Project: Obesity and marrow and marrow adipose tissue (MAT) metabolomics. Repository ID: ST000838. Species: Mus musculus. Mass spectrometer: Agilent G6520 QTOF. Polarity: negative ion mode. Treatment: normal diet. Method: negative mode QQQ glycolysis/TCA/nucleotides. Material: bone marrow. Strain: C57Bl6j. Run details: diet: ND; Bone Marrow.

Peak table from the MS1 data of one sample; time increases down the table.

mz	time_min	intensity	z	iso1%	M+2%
869.639	8.68	1.4e3	-	-	-
861.658	8.68	1.4e3	-	-	-
868.655	8.68	1.4e3	-	-	-
1025.597	8.68	1.2e3	-	-	-
757.703	8.68	1.2e3	-	-	-
850.701	8.68	1.2e3	-	-	-
1135.569	8.68	1.2e3	-	-	-
1044.603	8.68	1.2e3	-	-	-
542.827	8.68	1.1e3	-	-	-
863.669	8.68	1.1e3	-	-	-
825.711	8.68	1.1e3	-	-	-
564.795	8.69	4.0e3	-	-	-
516.865	8.69	3.4e3	-	-	-
540.912	8.69	3.0e3	-	-	-
768.716	8.69	3.0e3	-	-	-
564.870	8.69	2.8e3	-	-	-
1028.632	8.69	2.5e3	-	-	-
720.718	8.69	2.3e3	-	-	-
826.684	8.69	2.0e3	-	-	-
1194.554	8.69	1.7e3	-	-	-
841.654	8.69	1.7e3	-	-	-
253.219	8.69	1.7e3	-	-	-
370.893	8.69	1.6e3	-	-	-
970.656	8.69	1.6e3	-	-	-
752.746	8.69	1.6e3	-	-	-
749.717	8.69	1.4e3	-	-	-
966.645	8.69	1.3e3	-	-	-
700.730	8.69	1.3e3	-	-	-
878.665	8.69	1.2e3	-	-	-
839.661	8.69	1.2e3	-	-	-
532.821	8.69	1.2e3	-	-	-
728.723	8.71	4.0e3	-	-	-
858.718	8.71	2.1e3	-	-	-
628.831	8.71	1.9e3	-	-	-
604.863	8.71	1.7e3	-	-	-
1086.592	8.71	1.7e3	-	-	-
994.628	8.71	1.7e3	-	-	-
924.648	8.71	1.6e3	-	-	-
1022.626	8.71	1.5e3	-	-	-
888.650	8.71	1.5e3	-	-	-
866.650	8.71	1.5e3	-	-	-
1072.597	8.71	1.5e3	-	-	-
995.613	8.71	1.4e3	-	-	-
832.684	8.71	1.4e3	-	-	-
1178.548	8.71	1.4e3	1	77	-
948.626	8.71	1.3e3	-	-	-
781.702	8.71	1.2e3	-	-	-
748.722	8.71	1.2e3	-	-	-
1005.588	8.71	1.2e3	-	-	-
458.830	8.72	4.6e3	-	-	-
460.829	8.72	2.2e3	-	-	-
990.618	8.72	1.8e3	-	-	-
1042.598	8.72	1.5e3	-	-	-
831.679	8.72	1.4e3	-	-	-
494.823	8.72	1.4e3	-	-	-
1186.544	8.72	1.3e3	-	-	-
782.693	8.72	1.3e3	-	-	-
1054.582	8.72	1.3e3	-	-	-
912.659	8.72	1.3e3	-	-	-
1014.619	8.72	1.2e3	-	-	-
972.624	8.72	1.2e3	-	-	-
227.203	8.72	1.1e3	-	-	-
354.862	8.74	2.1e3	-	-	-
996.606	8.74	1.5e3	-	-	-
1077.585	8.74	1.2e3	-	-	-
1118.537	8.74	1.2e3	-	-	-
862.662	8.74	1.1e3	-	-	-
732.706	8.74	1.1e3	-	-	-
576.747	8.76	2.4e3	-	-	-
616.740	8.76	1.9e3	-	-	-
918.637	8.76	1.8e3	-	-	-
522.866	8.76	1.8e3	-	-	-
394.855	8.76	1.7e3	-	-	-
802.712	8.76	1.5e3	-	-	-
782.701	8.76	1.4e3	-	-	-
967.630	8.76	1.3e3	-	-	-
899.618	8.76	1.3e3	-	-	-
1010.571	8.76	1.3e3	-	-	-
1083.566	8.76	1.2e3	1	91	-
638.788	8.76	1.2e3	-	-	-
855.678	8.76	1.2e3	-	-	-
839.673	8.76	1.1e3	-	-	-
1006.612	8.76	1.1e3	-	-	-
788.674	8.77	2.8e3	1	41	-
998.610	8.77	2.7e3	-	-	-
664.749	8.77	2.1e3	-	-	-
330.901	8.77	1.8e3	-	-	-
1040.593	8.77	1.7e3	-	-	-
994.613	8.77	1.6e3	-	-	-
1125.573	8.77	1.3e3	-	-	-
1111.551	8.77	1.3e3	1	89	-
885.662	8.77	1.3e3	-	-	-
772.715	8.77	1.3e3	-	-	-
376.909	8.79	4.0e3	-	-	-
730.712	8.79	3.0e3	-	-	-
164.979	8.79	2.8e3	-	-	-
712.748	8.79	2.0e3	-	-	-
934.633	8.79	1.9e3	-	-	-
860.681	8.79	1.8e3	-	-	-
329.989	8.79	1.6e3	-	-	-
870.655	8.79	1.5e3	-	-	-
1105.572	8.79	1.5e3	-	-	-
807.678	8.79	1.5e3	-	-	-
247.987	8.79	1.4e3	-	-	-
1004.608	8.79	1.3e3	-	-	-
701.716	8.79	1.3e3	-	-	-
992.617	8.79	1.3e3	-	-	-
322.969	8.79	1.3e3	-	-	-
920.623	8.79	1.2e3	-	-	-
1180.540	8.79	1.2e3	-	-	-
534.818	8.79	1.1e3	-	-	-
1018.613	8.79	1.1e3	1	97	-
1114.531	8.79	1.1e3	-	-	-
854.666	8.79	1.1e3	-	-	-
760.677	8.79	1.1e3	-	-	-
604.789	8.81	3.4e3	-	-	-
518.786	8.81	2.6e3	-	-	-
932.641	8.81	1.8e3	-	-	-
509.023	8.81	1.6e3	-	-	-
830.674	8.81	1.5e3	-	-	-
869.644	8.81	1.5e3	-	-	-
817.675	8.81	1.3e3	-	-	-
1029.592	8.81	1.2e3	-	-	-
1090.568	8.81	1.2e3	-	-	-
720.725	8.82	2.1e3	-	-	-
722.707	8.82	2.0e3	-	-	-
1056.577	8.82	1.7e3	1	70	-
729.709	8.82	1.5e3	-	-	-
808.679	8.82	1.5e3	-	-	-
574.815	8.82	1.5e3	-	-	-
971.616	8.82	1.3e3	-	-	-
950.611	8.84	1.8e3	-	-	-
606.783	8.84	1.7e3	-	-	-
585.345	8.84	1.3e3	-	-	-
1032.602	8.84	1.3e3	-	-	-
1001.609	8.84	1.1e3	-	-	-
1131.561	8.84	1.1e3	-	-	-
670.773	8.86	2.4e3	-	-	-
952.603	8.86	2.3e3	1	51	-
900.616	8.86	1.7e3	-	-	-
840.652	8.86	1.5e3	-	-	-
568.737	8.86	1.4e3	-	-	-
919.638	8.86	1.3e3	1	85	-
972.604	8.86	1.2e3	-	-	-
492.826	8.87	2.5e3	-	-	-
1002.600	8.87	1.8e3	-	-	-
787.681	8.87	1.7e3	-	-	-
550.949	8.87	1.6e3	-	-	-
818.683	8.87	1.6e3	-	-	-
947.618	8.87	1.5e3	-	-	-
976.609	8.87	1.4e3	-	-	-
1098.576	8.87	1.2e3	-	-	-
861.671	8.87	1.2e3	-	-	-
1034.580	8.87	1.2e3	-	-	-
780.687	8.87	1.1e3	-	-	-
837.666	8.89	1.7e3	-	-	-
842.653	8.89	1.7e3	-	-	-
893.646	8.89	1.5e3	-	-	-
914.634	8.89	1.4e3	-	-	-
924.631	8.89	1.4e3	-	-	-
889.639	8.89	1.3e3	-	-	-
807.674	8.89	1.3e3	-	-	-
1159.542	8.89	1.2e3	-	-	-
674.700	8.89	1.2e3	-	-	-
786.688	8.91	2.0e3	-	-	-
556.854	8.91	1.7e3	-	-	-
562.804	8.91	1.5e3	-	-	-
802.703	8.91	1.4e3	-	-	-
1166.535	8.91	1.3e3	-	-	-
866.642	8.91	1.3e3	-	-	-
810.709	8.91	1.3e3	-	-	-
995.605	8.91	1.2e3	-	-	-
878.669	8.91	1.2e3	-	-	-
928.618	8.91	1.1e3	-	-	-
731.700	8.91	1.1e3	-	-	-
370.895	8.92	1.5e3	-	-	-
550.861	8.92	1.4e3	-	-	-
580.898	8.92	1.3e3	-	-	-
871.642	8.92	1.3e3	1	84	-
814.663	8.92	1.2e3	-	-	-
932.652	8.94	1.7e3	-	-	-
813.666	8.94	1.4e3	-	-	-
1042.597	8.94	1.3e3	-	-	-
1116.536	8.94	1.3e3	-	-	-
1186.557	8.94	1.1e3	-	-	-
902.626	8.94	1.1e3	-	-	-
1135.560	8.94	1.1e3	-	-	-
1146.542	8.94	1.1e3	-	-	-
1023.599	8.94	1.1e3	-	-	-
975.613	8.94	1.1e3	-	-	-
245.045	8.96	4.0e3	-	-	-
526.744	8.96	1.6e3	-	-	-
1010.561	8.96	1.4e3	-	-	-
944.618	8.96	1.3e3	-	-	-
1107.564	8.96	1.2e3	-	-	-
919.622	8.96	1.2e3	-	-	-
977.596	8.96	1.1e3	1	93	-
335.081	8.97	3.5e3	-	-	-
568.744	8.97	1.4e3	-	-	-
946.617	8.97	1.4e3	-	-	-
